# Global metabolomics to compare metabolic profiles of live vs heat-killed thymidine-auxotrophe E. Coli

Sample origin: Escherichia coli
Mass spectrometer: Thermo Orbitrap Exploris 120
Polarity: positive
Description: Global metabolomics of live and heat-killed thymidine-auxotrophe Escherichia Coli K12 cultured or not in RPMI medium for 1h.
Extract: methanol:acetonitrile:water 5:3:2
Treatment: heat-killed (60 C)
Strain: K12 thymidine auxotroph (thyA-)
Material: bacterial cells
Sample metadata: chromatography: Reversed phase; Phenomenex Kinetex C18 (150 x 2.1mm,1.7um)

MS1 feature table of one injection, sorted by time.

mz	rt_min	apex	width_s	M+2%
906.556	2.12	6.2e4	3	-
542.173	2.12	5.1e4	2	-
407.147	2.12	4.0e5	2	-
423.178	2.12	3.9e5	2	-
476.265	2.12	2.6e5	4	-
393.298	2.12	2.1e5	6	-
508.197	2.12	2.1e5	4	-
505.353	2.12	2.0e5	2	-
947.511	2.12	1.6e5	4	-
738.637	2.12	1.1e5	12	-
507.831	2.12	9.5e4	2	-
510.193	2.12	8.1e4	5	-
158.986	2.12	6.6e4	2	-
274.617	2.12	5.3e4	5	-
770.682	2.12	5.0e4	2	-
552.202	2.12	5.0e4	1	-
300.290	2.12	4.3e4	2	-
451.173	2.13	5.1e5	2	-
429.191	2.13	4.1e5	2	-
402.358	2.13	3.9e5	2	-
446.254	2.13	3.8e5	2	-
483.340	2.13	3.1e5	2	-
378.212	2.13	1.3e5	2	-
703.508	2.13	1.1e5	2	-
497.228	2.13	9.3e4	2	-
383.259	2.13	9.2e4	7	-
335.219	2.13	7.4e4	6	-
237.221	2.13	6.9e4	3	-
252.604	2.13	5.9e4	2	-
365.172	2.13	3.1e5	3	-
201.185	2.13	2.7e5	2	-
751.346	2.13	1.7e5	2	-
463.805	2.13	1.4e5	2	-
485.818	2.13	1.1e5	2	-
882.414	2.13	1.0e5	3	-
247.096	2.13	9.8e4	2	-
335.306	2.13	8.6e4	9	-
481.220	2.13	7.2e4	3	-
351.214	2.13	5.3e4	5	-
969.493	2.13	5.0e4	4	-
507.269	2.13	3.6e4	2	-
556.197	2.13	3.5e4	2	-
439.314	2.14	4.0e5	2	-
461.327	2.14	3.1e5	2	-
88.371	2.14	3.0e5	1	-
441.792	2.14	2.2e5	1	-
413.288	2.14	2.1e5	2	-
860.432	2.14	2.1e5	3	-
447.689	2.14	1.5e5	1	-
276.113	2.14	8.7e4	5	-
131.070	2.14	7.1e4	4	-
860.595	2.14	6.3e4	3	-
269.130	2.14	6.2e4	1	-
224.989	2.14	6.1e4	13	-
383.185	2.14	5.4e4	1	-
247.087	2.14	5.3e4	2	-
693.615	2.14	3.9e4	2	-
496.304	2.14	4.9e5	2	-
547.492	2.14	3.8e5	11	-
417.301	2.14	2.4e5	2	-
816.568	2.14	2.1e5	2	-
419.779	2.14	1.8e5	2	-
179.093	2.14	1.8e5	3	-
811.310	2.14	1.8e5	2	-
112.520	2.14	1.3e5	6	-
704.010	2.14	9.0e4	3	-
490.280	2.14	8.9e4	3	-
514.243	2.14	8.2e4	2	-
295.629	2.14	7.9e4	4	-
98.014	2.14	7.8e4	11	-
518.285	2.14	7.8e4	2	-
641.330	2.14	5.9e4	5	-
425.356	2.14	5.4e4	3	-
90.008	2.14	4.5e4	2	-
925.529	2.15	5.1e5	4	-
434.267	2.15	3.8e5	2	-
113.070	2.15	2.1e5	4	-
274.115	2.15	1.9e5	4	-
110.522	2.15	1.7e5	3	-
926.031	2.15	1.1e5	1	-
100.395	2.15	1.0e5	2	-
253.103	2.15	8.6e4	4	-
495.236	2.15	8.0e4	3	-
156.077	2.15	7.4e4	3	-
927.536	2.15	7.3e4	3	-
937.022	2.15	5.8e4	1	-
113.321	2.15	5.3e4	3	-
509.200	2.15	5.2e4	4	-
253.216	2.15	4.8e4	4	-
253.602	2.15	5.6e5	4	-
381.330	2.15	3.3e5	15	-
772.542	2.15	3.1e5	2	-
480.238	2.15	1.8e5	2	-
479.237	2.15	1.7e5	2	-
397.765	2.15	1.4e5	1	-
250.119	2.15	1.4e5	1	-
253.264	2.15	1.1e5	7	-
547.200	2.15	1.0e5	4	-
370.368	2.15	8.3e4	1	-
383.168	2.15	7.5e4	4	-
283.175	2.15	5.7e4	3	-
85.084	2.15	5.6e4	3	-
728.516	2.16	4.8e5	2	-
275.115	2.16	2.4e5	4	-
212.201	2.16	2.3e5	2	-
733.471	2.16	1.6e5	1	-
506.197	2.16	1.4e5	5	-
548.495	2.16	1.1e5	4	-
255.600	2.16	1.0e5	4	-
777.498	2.16	8.7e4	1	-
735.662	2.16	7.3e4	4	-
72.081	2.16	5.3e4	2	-
815.701	2.16	4.4e4	3	-
463.173	2.16	8.5e5	2	-
684.490	2.16	6.0e5	2	8
441.191	2.16	5.9e5	2	-
332.331	2.16	4.2e5	3	-
564.229	2.16	2.8e5	5	-
363.157	2.16	2.3e5	2	-
509.228	2.16	2.3e5	2	-
479.147	2.16	9.1e4	1	-
297.242	2.16	8.5e4	12	-
183.138	2.16	5.7e4	2	-
640.463	2.16	6.5e5	2	-
502.244	2.16	4.2e5	2	-
530.275	2.16	2.2e5	2	-
689.445	2.16	1.7e5	2	-
430.186	2.16	1.5e5	1	-
393.167	2.16	1.2e5	2	-
388.212	2.16	1.1e5	1	-
371.185	2.16	1.1e5	2	-
416.243	2.16	9.8e4	2	-
742.651	2.16	8.1e4	8	-
349.141	2.16	7.7e4	4	-
553.255	2.16	7.3e4	2	-
428.374	2.16	5.8e4	3	-
751.649	2.16	5.8e4	10	-
576.185	2.16	4.9e4	2	-
596.437	2.17	6.7e5	2	8
507.199	2.17	3.3e5	3	-
645.419	2.17	2.1e5	2	-
681.495	2.17	1.2e5	4	-
381.243	2.17	7.5e4	5	-
404.235	2.17	6.0e4	6	-
354.932	2.17	5.8e4	6	-
309.149	2.17	5.4e4	2	-
737.634	2.17	4.8e4	6	-
544.173	2.17	4.4e4	2	-
402.228	2.17	7.5e5	3	-
99.055	2.17	7.1e5	2	-
765.325	2.17	6.0e5	1	-
357.170	2.17	3.1e5	2	-
460.233	2.17	2.7e5	2	-
395.126	2.17	2.5e5	2	-
601.393	2.17	2.1e5	2	-
488.265	2.17	1.2e5	2	-
465.189	2.17	1.2e5	2	-
255.123	2.17	1.1e5	1	-
574.184	2.17	9.3e4	5	-
191.143	2.17	9.3e4	1	-
596.167	2.17	6.6e4	3	-
478.293	2.17	6.5e4	5	-
239.149	2.17	5.6e4	4	-
622.188	2.17	4.7e4	2	-
333.204	2.17	4.1e4	2	-
421.233	2.17	4.1e4	2	-
542.173	2.17	3.9e4	2	-
552.411	2.18	6.4e5	2	-
126.103	2.18	5.6e5	1	-
87.092	2.18	3.7e5	1	-
288.253	2.18	2.4e5	2	-
557.366	2.18	1.9e5	2	-
119.049	2.18	1.3e5	2	-
337.235	2.18	9.9e4	6	-
735.315	2.18	9.2e4	1	-
97.515	2.18	6.2e4	3	-
700.204	2.18	5.3e4	3	-
517.255	2.18	5.0e4	4	-
447.139	2.18	4.9e4	2	-
508.385	2.18	5.6e5	2	-
235.096	2.18	1.9e5	2	-
632.216	2.18	1.5e5	5	-
554.200	2.18	1.5e5	3	30
740.644	2.18	1.4e5	15	-
183.080	2.18	1.2e5	2	-
719.542	2.18	6.1e4	11	-
339.289	2.18	3.8e4	3	-
464.358	2.19	3.6e5	2	-
420.332	2.19	2.3e5	2	-
730.539	2.19	1.8e5	14	-
337.105	2.19	1.6e5	1	-
513.340	2.19	1.6e5	2	-
469.314	2.19	1.5e5	2	-
376.306	2.19	1.0e5	2	-
425.288	2.19	8.9e4	2	-
753.656	2.19	8.7e4	14	-
381.261	2.19	8.5e4	2	-
302.233	2.19	8.5e4	2	-
652.370	2.19	7.7e4	3	-
709.603	2.19	5.5e4	9	-
